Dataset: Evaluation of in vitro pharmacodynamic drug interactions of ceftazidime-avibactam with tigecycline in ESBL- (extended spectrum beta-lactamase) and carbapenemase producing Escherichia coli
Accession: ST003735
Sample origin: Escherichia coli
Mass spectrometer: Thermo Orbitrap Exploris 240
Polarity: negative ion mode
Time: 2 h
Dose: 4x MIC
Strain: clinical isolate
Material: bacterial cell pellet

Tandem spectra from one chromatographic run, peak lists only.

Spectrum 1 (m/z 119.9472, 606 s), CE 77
61.9885 999
95.0879 91
87.3032 82
96.7480 77
91.7590 71

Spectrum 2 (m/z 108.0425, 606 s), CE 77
77.0286 999
108.0426 499
75.8543 43
69.6425 38
58.4173 34
68.5286 32
46.5136 32
56.7340 31

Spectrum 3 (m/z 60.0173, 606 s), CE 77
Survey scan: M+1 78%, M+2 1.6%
60.0173 999

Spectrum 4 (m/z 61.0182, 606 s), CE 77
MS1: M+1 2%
61.0182 999

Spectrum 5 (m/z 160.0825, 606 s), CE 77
160.0829 999
98.0630 615
143.0560 358
115.0900 146
74.0162 145
85.0596 109

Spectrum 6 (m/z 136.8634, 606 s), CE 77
136.8631 999
94.9808 33

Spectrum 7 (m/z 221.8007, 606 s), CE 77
123.9024 999
221.8010 135
96.9309 67
50.2190 65
73.1274 65
80.2630 61
53.1249 58

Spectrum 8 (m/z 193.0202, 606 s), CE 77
61.9885 999
108.0431 110
77.0285 34
113.1114 28

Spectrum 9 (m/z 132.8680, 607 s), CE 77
132.8681 999
58.9609 8
106.1302 7
94.0672 7

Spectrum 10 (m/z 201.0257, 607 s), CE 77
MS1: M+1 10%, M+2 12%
59.0139 999
157.0362 54
201.0260 52
64.9585 19

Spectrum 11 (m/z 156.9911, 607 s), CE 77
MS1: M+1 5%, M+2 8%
59.0139 999
112.9229 59

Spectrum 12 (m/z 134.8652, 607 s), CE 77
134.8656 999
130.8915 9

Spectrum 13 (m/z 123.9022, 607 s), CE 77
123.9023 999
94.0296 26
58.2294 17
51.0913 16

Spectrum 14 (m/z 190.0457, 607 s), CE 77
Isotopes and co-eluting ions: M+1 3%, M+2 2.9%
108.0425 999
77.0285 305
61.5898 66
51.3078 55
88.0364 49

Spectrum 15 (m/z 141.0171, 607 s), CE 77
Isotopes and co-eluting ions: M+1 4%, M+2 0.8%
59.0139 999

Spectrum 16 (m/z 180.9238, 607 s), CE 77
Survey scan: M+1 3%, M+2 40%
83.0252 999
180.9243 180
41.0146 136
112.9226 75

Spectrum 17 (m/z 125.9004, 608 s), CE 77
125.9001 999
40.0022 26
102.9085 26

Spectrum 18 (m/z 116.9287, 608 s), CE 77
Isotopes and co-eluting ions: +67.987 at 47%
116.9285 999
99.9259 505
65.5829 70
45.5016 68
43.5853 66
80.2233 60
77.6880 59

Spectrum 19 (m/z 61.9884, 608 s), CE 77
61.9885 999
45.9935 70

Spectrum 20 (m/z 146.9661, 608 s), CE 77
61.9885 999
45.9935 41

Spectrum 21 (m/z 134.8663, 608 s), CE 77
134.8656 999
51.9032 7

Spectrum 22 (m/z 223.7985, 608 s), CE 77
123.9023 999
125.9000 898
223.7989 178
173.8584 86

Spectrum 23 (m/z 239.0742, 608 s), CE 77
108.0426 999
77.0286 239
97.0980 35
66.9670 32

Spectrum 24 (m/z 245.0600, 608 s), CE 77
160.0822 999
61.9885 600
101.0407 217
59.0141 183
55.9680 142

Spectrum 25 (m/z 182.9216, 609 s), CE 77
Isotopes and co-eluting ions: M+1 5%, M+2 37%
83.0251 999
182.9216 171
114.9208 117
130.9836 94
163.1927 77

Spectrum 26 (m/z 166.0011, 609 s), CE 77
108.0426 999
77.0287 556
68.2366 245
47.6052 227
71.1743 216
80.0569 211
53.6145 208

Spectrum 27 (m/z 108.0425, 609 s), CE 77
77.0286 999
108.0426 535

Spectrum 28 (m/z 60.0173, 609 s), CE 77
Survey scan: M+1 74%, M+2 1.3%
60.0173 999

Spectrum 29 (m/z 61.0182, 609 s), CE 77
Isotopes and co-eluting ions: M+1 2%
61.0182 999
57.9178 6

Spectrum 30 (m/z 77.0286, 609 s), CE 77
77.0286 999
47.2723 51

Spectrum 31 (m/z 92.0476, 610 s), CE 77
92.0477 999
65.0148 320
68.0529 135

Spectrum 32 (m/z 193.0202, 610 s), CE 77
61.9885 999
108.0426 130
77.0286 31
45.9935 29
193.0200 18

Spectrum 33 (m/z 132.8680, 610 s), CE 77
132.8681 999
96.6528 12
102.7537 11

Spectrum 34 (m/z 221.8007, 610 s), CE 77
123.9022 999
221.8006 111
131.2614 81
67.9897 78
54.1684 77
57.4683 73

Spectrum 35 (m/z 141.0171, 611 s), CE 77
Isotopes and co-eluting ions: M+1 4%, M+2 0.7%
59.0139 999

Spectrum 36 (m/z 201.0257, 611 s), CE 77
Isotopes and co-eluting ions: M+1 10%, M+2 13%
59.0139 999
201.0264 63
157.0362 53
62.7770 31
80.4146 30
157.4342 29
78.4298 29
126.4868 28
98.1881 27

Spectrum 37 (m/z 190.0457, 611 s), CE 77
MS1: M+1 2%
108.0425 999
77.0286 385
160.3781 36
44.9974 35
167.5340 32
43.5628 31
74.4957 30
159.5519 29

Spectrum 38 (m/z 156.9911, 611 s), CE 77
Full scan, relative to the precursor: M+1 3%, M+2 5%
59.0139 999
112.9230 62
55.9892 57

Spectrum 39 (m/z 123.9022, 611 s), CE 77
123.9023 999
94.0302 29
67.0607 20
79.9789 18
40.9360 18
76.0556 17

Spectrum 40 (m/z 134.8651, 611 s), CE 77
134.8657 999
129.0201 12
69.9973 11

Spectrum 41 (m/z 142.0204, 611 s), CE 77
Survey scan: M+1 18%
60.0173 999
59.0139 932
50.8240 91
81.8211 81
47.7624 77
44.4782 76
42.0262 68

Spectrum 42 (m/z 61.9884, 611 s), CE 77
61.9885 999
45.9935 70

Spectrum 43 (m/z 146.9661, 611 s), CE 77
61.9885 999
45.9935 44

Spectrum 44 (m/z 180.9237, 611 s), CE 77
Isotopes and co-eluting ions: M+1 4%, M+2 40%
83.0252 999
180.9243 189
41.0147 113
112.9227 70
140.8474 48

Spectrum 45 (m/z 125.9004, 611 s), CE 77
125.9000 999
95.5432 22

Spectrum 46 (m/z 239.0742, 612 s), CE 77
108.0426 999
77.0286 221
193.2378 23
239.0725 21
53.0502 19

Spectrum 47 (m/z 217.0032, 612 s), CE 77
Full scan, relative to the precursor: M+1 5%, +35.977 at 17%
59.0139 999
174.9929 273
143.6476 66
64.7810 63
157.5385 63
67.3494 60
61.6376 60
118.2176 59

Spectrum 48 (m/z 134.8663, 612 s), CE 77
134.8656 999
42.0392 13
68.9564 11

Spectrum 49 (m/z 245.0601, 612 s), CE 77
160.0827 999
61.9886 556
143.0552 140
105.9163 125
169.0071 119

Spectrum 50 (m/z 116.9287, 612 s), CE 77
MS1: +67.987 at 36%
116.9285 999
99.9262 313
51.9204 60
43.0161 52

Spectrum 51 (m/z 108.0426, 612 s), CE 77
77.0286 999
108.0426 565

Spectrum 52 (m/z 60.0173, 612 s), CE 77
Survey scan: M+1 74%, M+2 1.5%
60.0173 999

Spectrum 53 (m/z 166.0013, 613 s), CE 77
108.0429 999
77.0287 345
85.1101 161

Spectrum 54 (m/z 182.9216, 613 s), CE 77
83.0252 999
182.9215 228
114.9208 126

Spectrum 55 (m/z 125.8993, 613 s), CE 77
125.9001 999
105.7603 24
76.8296 22
47.5657 21

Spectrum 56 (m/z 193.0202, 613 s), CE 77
61.9885 999
108.0426 127
77.0288 35
45.9936 25
193.0206 13
123.1622 12
152.8836 12

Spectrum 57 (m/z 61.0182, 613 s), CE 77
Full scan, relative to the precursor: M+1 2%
61.0182 999

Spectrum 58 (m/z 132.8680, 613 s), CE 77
132.8681 999
110.8627 11
63.1821 11
111.9522 9

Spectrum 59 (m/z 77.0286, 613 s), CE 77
77.0286 999
41.8048 59
50.6130 58
53.5429 54

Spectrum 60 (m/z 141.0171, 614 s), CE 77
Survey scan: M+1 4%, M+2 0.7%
59.0139 999
